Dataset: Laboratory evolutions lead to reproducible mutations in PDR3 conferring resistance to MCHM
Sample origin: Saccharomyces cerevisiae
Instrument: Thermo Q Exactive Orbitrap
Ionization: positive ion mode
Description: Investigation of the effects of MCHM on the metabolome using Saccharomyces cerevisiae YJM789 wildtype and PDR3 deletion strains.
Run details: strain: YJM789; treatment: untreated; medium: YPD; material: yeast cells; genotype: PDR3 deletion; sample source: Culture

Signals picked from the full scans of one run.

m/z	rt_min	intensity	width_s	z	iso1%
89.507	1.88	6.3e5	6	-	-
493.238	1.88	5.3e5	6	-	-
274.151	1.88	4.8e5	4	-	-
566.293	1.88	3.8e5	3	-	-
376.172	1.88	3.8e5	6	-	-
126.067	1.88	2.7e5	10	-	-
319.285	1.88	2.4e5	25	-	-
230.248	1.88	2.1e5	7	-	-
274.274	1.88	2.0e5	25	-	-
424.363	1.88	1.7e5	5	-	-
243.102	1.88	1.6e5	5	-	-
186.076	1.88	1.2e5	8	-	-
300.144	1.90	2.0e6	3	-	-
112.051	1.90	1.7e6	4	-	-
255.109	1.90	1.6e6	2	-	-
337.149	1.90	1.5e6	4	-	-
600.336	1.90	1.1e6	3	-	-
317.182	1.90	1.0e6	6	-	-
303.167	1.90	9.8e5	11	1	13
471.257	1.90	9.2e5	7	1	21
296.124	1.90	8.0e5	3	-	-
373.191	1.90	6.7e5	2	-	-
432.209	1.90	6.7e5	10	-	-
375.187	1.90	5.0e5	5	-	-
274.104	1.90	5.0e5	2	-	-
353.122	1.90	4.3e5	2	-	-
286.140	1.90	3.7e5	2	-	-
390.187	1.90	3.3e5	3	-	-
364.342	1.90	2.8e5	8	-	-
380.337	1.90	2.7e5	39	-	-
380.112	1.90	2.2e5	3	-	-
374.204	1.90	1.5e5	4	-	-
251.186	1.90	1.3e5	34	-	-
148.074	1.91	1.9e6	4	-	-
240.096	1.91	1.6e6	4	-	-
183.113	1.91	7.4e5	3	-	-
202.130	1.91	6.3e5	3	-	-
446.225	1.91	5.4e5	3	-	-
266.075	1.91	4.8e5	3	-	-
131.047	1.91	3.6e5	3	-	-
445.229	1.91	1.6e5	3	-	-
178.071	1.91	1.2e5	6	-	-
149.027	1.92	1.2e6	3	-	-
107.048	1.92	8.5e5	3	-	-
75.056	1.92	7.5e5	4	-	-
169.059	1.92	7.3e5	3	-	-
188.035	1.92	6.0e5	3	-	-
161.104	1.92	4.5e5	3	-	-
281.081	1.92	4.1e5	3	-	-
80.050	1.92	2.9e5	70	-	-
395.156	1.92	2.9e5	4	-	-
367.135	1.92	2.5e5	3	-	-
90.092	1.92	2.0e5	36	-	-
372.347	1.92	1.3e5	14	-	-
264.108	1.92	1.1e5	6	-	-
284.331	1.92	1.0e5	6	-	-
262.140	1.94	1.7e6	4	-	-
229.119	1.94	1.2e6	4	-	-
373.172	1.94	7.8e5	3	-	-
172.072	1.94	7.7e5	3	-	-
86.097	1.94	7.7e5	3	-	-
469.241	1.94	5.0e5	3	-	-
584.268	1.94	4.7e5	3	-	-
194.118	1.94	4.1e5	41	-	-
148.097	1.94	4.0e5	4	-	-
590.125	1.94	3.4e5	3	-	-
106.066	1.94	2.7e5	3	-	-
458.224	1.94	2.4e5	5	-	-
157.097	1.94	2.1e5	7	-	-
346.161	1.94	1.2e5	4	-	-
301.151	1.95	2.0e6	4	-	-
586.320	1.95	1.8e6	4	-	-
327.167	1.95	1.4e6	4	1	18
251.114	1.95	1.3e6	4	-	-
83.059	1.95	1.2e6	4	-	-
260.124	1.95	1.1e6	3	-	-
320.146	1.95	1.1e6	5	-	-
322.143	1.95	8.3e5	3	-	-
357.177	1.95	8.1e5	3	-	-
278.658	1.95	7.2e5	3	-	-
289.151	1.95	7.0e5	9	-	-
334.161	1.95	6.3e5	12	-	-
83.050	1.95	4.4e5	6	-	-
284.086	1.95	3.9e5	3	-	-
228.007	1.95	2.6e5	4	-	-
125.083	1.95	2.3e5	23	-	-
300.201	1.95	2.1e5	10	-	-
419.214	1.95	2.0e5	5	-	-
134.058	1.96	1.7e6	4	-	-
157.061	1.96	1.5e6	4	-	-
372.188	1.96	1.3e6	3	-	-
187.108	1.96	1.2e6	3	-	-
381.175	1.96	7.6e5	3	-	-
333.177	1.96	5.5e5	7	-	-
365.106	1.96	4.6e5	6	-	-
499.117	1.96	4.2e5	3	-	-
70.029	1.96	3.3e5	5	-	-
172.108	1.96	3.1e5	3	-	-
460.241	1.96	2.8e5	3	-	-
599.390	1.96	1.8e5	4	-	-
204.087	1.96	1.6e5	22	-	-
160.061	1.96	1.6e5	25	-	-
304.300	1.96	1.4e5	25	-	-
215.127	1.98	2.1e6	3	-	-
393.179	1.98	1.5e6	5	1	17
240.052	1.98	1.1e6	3	-	-
464.217	1.98	1.0e6	3	-	-
155.082	1.98	9.9e5	4	-	-
391.183	1.98	6.6e5	4	-	-
150.076	1.98	5.6e5	5	-	-
219.539	1.98	3.9e5	4	-	-
331.209	1.98	3.9e5	5	-	-
367.159	1.98	3.8e5	6	-	-
83.072	1.98	3.6e5	11	-	-
452.212	1.98	3.2e5	2	-	-
377.203	1.98	2.8e5	4	-	-
360.151	1.98	1.9e5	6	-	-
145.050	1.98	1.7e5	6	-	-
113.035	1.98	1.6e5	18	-	-
529.263	1.99	2.0e6	4	-	-
304.162	1.99	1.6e6	3	-	-
499.252	1.99	1.3e6	4	1	23
527.283	1.99	1.1e6	3	-	-
531.279	1.99	1.0e6	3	-	-
683.373	1.99	5.4e5	4	-	-
199.083	1.99	4.3e5	3	-	-
242.150	1.99	4.2e5	4	-	-
405.198	1.99	3.9e5	6	-	-
444.245	1.99	3.7e5	6	-	-
133.054	1.99	3.1e5	6	-	-
521.233	1.99	3.0e5	3	-	-
415.162	1.99	1.9e5	3	-	-
705.354	1.99	1.5e5	4	-	-
515.214	2.00	1.8e6	4	-	-
296.066	2.00	1.4e6	4	-	-
465.207	2.00	9.0e5	4	-	-
238.045	2.00	7.5e5	3	-	-
170.045	2.00	6.9e5	4	-	-
125.000	2.00	6.1e5	5	-	-
270.106	2.00	5.4e5	3	-	-
574.130	2.00	5.1e5	3	-	-
259.108	2.00	5.0e5	6	-	-
206.080	2.00	4.3e5	4	-	-
198.053	2.00	4.2e5	3	-	-
184.074	2.00	4.0e5	6	-	-
58.066	2.00	3.5e5	6	-	-
167.093	2.00	2.7e5	3	-	-
64.527	2.00	2.0e5	4	-	-
60.082	2.00	1.9e5	36	-	-
457.240	2.00	1.4e5	8	-	-
174.076	2.00	1.2e5	20	-	-
371.709	2.02	1.6e6	3	2	32
347.193	2.02	1.2e6	3	-	-
742.410	2.02	1.2e6	3	-	-
501.267	2.02	4.8e5	4	-	-
536.245	2.02	4.6e5	3	-	-
227.064	2.02	4.3e5	3	-	-
444.209	2.02	1.6e5	4	-	-
122.097	2.02	1.5e5	11	-	-
64.015	2.02	1.3e5	9	-	-
90.977	2.02	1.1e5	20	-	-
276.156	2.03	1.2e6	3	-	-
450.199	2.03	1.2e6	3	-	-
198.085	2.03	1.1e6	3	-	-
400.219	2.03	9.0e5	6	1	16
89.507	2.03	8.2e5	9	-	-
644.325	2.03	8.2e5	3	-	-
514.263	2.03	7.8e5	5	-	-
169.097	2.03	7.1e5	3	-	-
104.107	2.03	6.5e5	11	-	-
735.331	2.03	6.2e5	6	1	45
237.091	2.03	3.9e5	3	-	-
113.071	2.03	3.6e5	3	-	-
515.247	2.03	2.6e5	3	-	-
292.151	2.03	2.0e5	6	-	-
323.133	2.03	1.8e5	6	-	-
592.273	2.04	1.8e6	3	1	31
267.109	2.04	1.4e6	6	-	-
275.135	2.04	9.5e5	3	-	-
328.174	2.04	7.8e5	5	2	27
377.149	2.04	6.8e5	3	-	-
491.209	2.04	3.8e5	3	-	-
231.098	2.04	2.9e5	3	-	-
570.289	2.04	2.7e5	3	-	-
100.076	2.04	1.6e5	19	-	-
311.091	2.04	1.6e5	3	-	-
379.129	2.04	1.6e5	4	-	-
248.088	2.06	2.1e6	4	1	8
655.342	2.06	2.1e6	4	1	33
585.288	2.06	1.5e6	3	1	29
519.206	2.06	9.8e5	3	-	-
298.101	2.06	8.6e5	3	-	-
223.075	2.06	7.4e5	4	-	-
677.323	2.06	6.2e5	5	-	-
673.352	2.06	6.1e5	2	-	-
402.199	2.06	5.3e5	3	-	-
510.218	2.06	3.9e5	3	-	-
431.214	2.06	3.5e5	2	-	-
416.178	2.06	3.4e5	3	-	-
416.214	2.06	2.0e5	9	-	-
